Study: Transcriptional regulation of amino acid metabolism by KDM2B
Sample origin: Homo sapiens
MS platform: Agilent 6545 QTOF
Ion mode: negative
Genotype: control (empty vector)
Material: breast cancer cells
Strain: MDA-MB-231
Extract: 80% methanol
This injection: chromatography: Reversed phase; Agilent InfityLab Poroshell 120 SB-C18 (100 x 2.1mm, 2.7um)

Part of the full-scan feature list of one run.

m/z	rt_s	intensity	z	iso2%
447.0273	1103	6.2e4	-	-
178.0208	1105	7.1e4	-	-
158.9774	1105	4.2e5	-	-
551.0332	1105	5.1e4	-	-
445.0315	1105	4.9e4	-	-
435.2100	1106	1.8e5	1	-
371.0142	1106	6.2e4	-	-
411.2419	1106	5.6e4	-	-
729.5335	1106	4.9e4	-	-
353.0043	1107	6.5e4	-	-
455.1424	1107	6.1e4	-	-
310.9311	1107	5.8e4	-	-
185.0058	1110	7.0e4	-	-
242.9427	1111	4.1e5	-	-
339.1995	1112	1.6e5	-	-
473.0041	1112	6.5e4	-	-
413.0250	1112	6.1e4	-	-
315.0274	1112	5.8e4	-	-
308.0424	1113	9.4e4	-	-
269.0058	1114	7.5e4	-	-
503.0149	1114	5.9e4	-	-
323.0133	1114	1.8e5	-	-
143.9313	1114	1.1e5	-	-
483.0086	1114	7.1e4	-	-
152.9956	1114	6.1e4	-	-
304.9136	1115	2.1e5	-	-
278.0510	1115	1.0e5	-	-
437.0224	1115	9.7e4	-	-
349.0127	1115	8.0e4	-	-
433.0116	1115	7.8e4	-	-
495.0274	1115	4.7e4	-	-
419.0319	1116	7.7e4	-	-
451.0014	1116	6.7e4	-	-
415.0211	1116	6.7e4	-	-
403.0012	1116	5.5e4	-	-
397.0301	1116	5.1e4	-	-
107.0142	1116	1.6e5	-	-
223.0190	1116	1.5e5	-	-
162.0421	1116	1.0e5	-	-
146.0299	1116	6.1e4	-	-
416.9992	1116	5.2e4	-	-
241.0102	1117	3.2e5	-	-
351.0081	1117	1.1e5	-	-
257.0056	1117	5.8e4	-	-
463.0215	1117	5.7e4	-	-
347.0147	1117	4.8e4	-	-
264.0363	1118	3.5e5	-	-
368.9990	1118	9.6e4	-	-
200.9969	1118	6.0e4	-	-
499.0024	1118	5.3e4	-	-
376.9854	1118	4.9e4	-	-
164.9262	1119	4.2e5	-	-
308.9980	1119	2.4e5	-	-
355.0198	1119	1.9e5	-	-
373.0097	1119	1.8e5	-	-
148.0266	1119	1.5e5	-	-
185.0267	1119	1.4e5	-	-
255.0258	1119	1.3e5	-	-
337.0293	1119	1.1e5	-	-
317.0061	1119	9.2e4	-	-
440.9983	1119	6.6e4	-	-
190.0374	1119	4.0e5	-	-
259.0006	1119	3.9e5	-	-
209.0031	1119	3.4e5	-	-
118.0351	1119	2.9e5	-	-
168.9880	1119	2.4e5	-	-
290.0695	1119	2.4e5	-	-
110.9742	1119	2.2e5	-	-
164.0409	1119	1.5e5	-	-
294.0640	1119	1.3e5	-	-
267.0099	1119	1.0e5	-	-
144.0316	1119	9.4e4	-	-
286.9961	1119	8.9e4	-	-
126.9998	1119	7.9e4	-	-
365.0239	1119	6.8e4	-	-
393.0174	1119	4.9e4	-	-
226.9941	1120	3.9e5	-	-
189.0350	1120	2.6e5	-	-
144.9904	1120	2.3e5	-	-
193.0293	1120	1.8e5	-	-
350.0519	1120	1.3e5	-	-
152.9990	1120	9.8e4	-	-
381.0185	1120	8.8e4	-	-
431.0147	1120	7.2e4	-	-
322.8868	1120	6.8e4	-	-
248.5811	1120	6.1e4	-	-
283.0211	1120	5.1e4	-	-
427.0407	1120	4.9e4	-	-
194.9874	1121	3.1e5	-	-
246.0621	1121	3.0e5	-	-
140.9926	1121	2.6e5	-	-
212.9782	1121	1.5e5	-	-
326.9881	1121	1.0e5	-	-
367.0025	1121	7.9e4	-	-
98.9476	1121	7.2e4	-	-
299.0160	1121	6.8e4	-	-
168.8351	1121	6.4e4	-	-
481.0118	1121	6.1e4	-	-
136.8932	1121	5.6e4	-	-
497.1675	1121	4.8e4	-	-
236.0409	1121	4.2e5	-	-
237.0374	1121	3.3e5	-	-
265.0322	1121	3.1e5	-	-
274.0605	1121	2.9e5	-	-
188.0387	1121	2.4e5	-	-
207.0458	1121	2.3e5	-	-
280.0480	1121	2.3e5	-	-
230.0536	1121	2.3e5	-	-
244.9847	1121	1.7e5	-	-
202.0183	1121	1.4e5	-	-
333.0799	1121	1.1e5	-	-
194.0294	1121	8.9e4	-	-
170.9862	1121	7.8e4	-	-
330.0482	1121	6.7e4	-	-
364.0672	1121	6.6e4	-	-
363.0281	1121	5.8e4	-	-
449.0053	1121	5.6e4	-	-
141.9932	1121	5.3e4	-	-
247.0277	1122	3.3e5	-	-
130.0159	1122	3.2e5	-	-
250.0566	1122	2.6e5	-	-
318.0672	1122	1.7e5	-	-
166.9231	1122	1.3e5	-	-
139.9963	1122	1.3e5	-	-
180.0323	1122	1.2e5	-	-
399.0088	1122	7.8e4	-	-
345.0607	1122	7.6e4	-	-
301.0115	1122	7.3e4	-	-
418.9955	1122	5.2e4	-	-
92.9942	1123	2.0e5	-	-
289.0728	1123	1.7e5	-	-
334.0764	1123	1.4e5	-	-
363.0713	1123	6.8e4	-	-
138.9693	1123	5.6e4	-	-
319.0636	1123	3.9e5	-	-
149.0228	1123	1.9e5	-	-
192.0331	1123	1.9e5	-	-
173.0268	1123	1.7e5	-	-
163.0386	1123	1.5e5	-	-
251.9682	1123	1.2e5	2	-
170.8320	1123	9.6e4	-	-
148.9176	1123	9.6e4	-	-
360.0716	1123	5.1e4	-	-
206.0491	1124	2.0e5	-	-
293.0685	1124	8.5e4	-	-
215.0413	1124	8.4e4	-	-
252.9670	1124	7.7e4	-	-
201.0218	1124	6.8e4	-	-
165.0373	1125	2.8e5	-	-
157.0146	1125	1.4e5	-	-
321.0564	1126	3.2e5	-	-
279.0531	1126	1.2e5	-	-
198.9217	1126	8.9e4	-	-
132.0143	1126	7.2e4	-	-
142.9895	1126	7.2e4	-	-
200.9185	1126	5.9e4	-	-
415.0636	1126	5.2e4	-	-
208.0449	1126	4.8e4	-	-
304.0520	1126	4.2e5	-	-
179.0144	1126	2.2e5	-	-
178.0169	1126	1.7e5	-	-
103.0230	1126	1.7e5	-	-
133.0108	1126	1.5e5	-	-
303.0560	1126	1.2e5	-	-
320.8861	1126	1.1e5	-	-
285.0005	1126	1.0e5	-	-
335.0721	1126	8.8e4	-	-
295.0598	1126	8.3e4	-	-
402.0444	1126	5.5e4	-	-
357.0414	1126	5.3e4	-	-
251.0535	1127	2.0e5	-	-
281.0450	1127	1.6e5	-	-
332.0415	1127	1.5e5	-	-
349.0555	1127	1.3e5	-	-
331.0454	1127	1.3e5	-	-
288.0341	1127	1.0e5	-	-
187.0424	1127	9.9e4	-	-
346.0557	1128	1.4e5	-	-
362.0506	1129	7.4e4	-	-
192.9278	1130	4.2e5	-	-
160.9341	1130	2.6e5	-	-
140.9846	1130	1.7e5	-	-
110.9838	1130	8.7e4	-	-
194.9235	1131	1.6e5	-	-
154.9315	1131	7.1e4	-	-
333.0374	1131	7.5e4	-	-
348.0593	1131	6.6e4	-	-
189.9306	1132	2.0e5	-	-
185.0056	1133	5.9e4	-	-
259.0489	1133	1.3e5	-	-
128.9582	1133	1.1e5	-	-
138.9861	1136	6.0e4	-	-
212.9967	1137	7.9e4	-	-
152.9241	1138	9.5e4	-	-
196.9846	1139	1.0e5	-	-
160.9341	1139	1.6e5	-	-
145.9405	1140	8.1e4	-	-
237.9583	1140	9.8e4	-	-
409.0060	1141	8.4e4	-	-
547.9575	1142	7.7e4	-	-
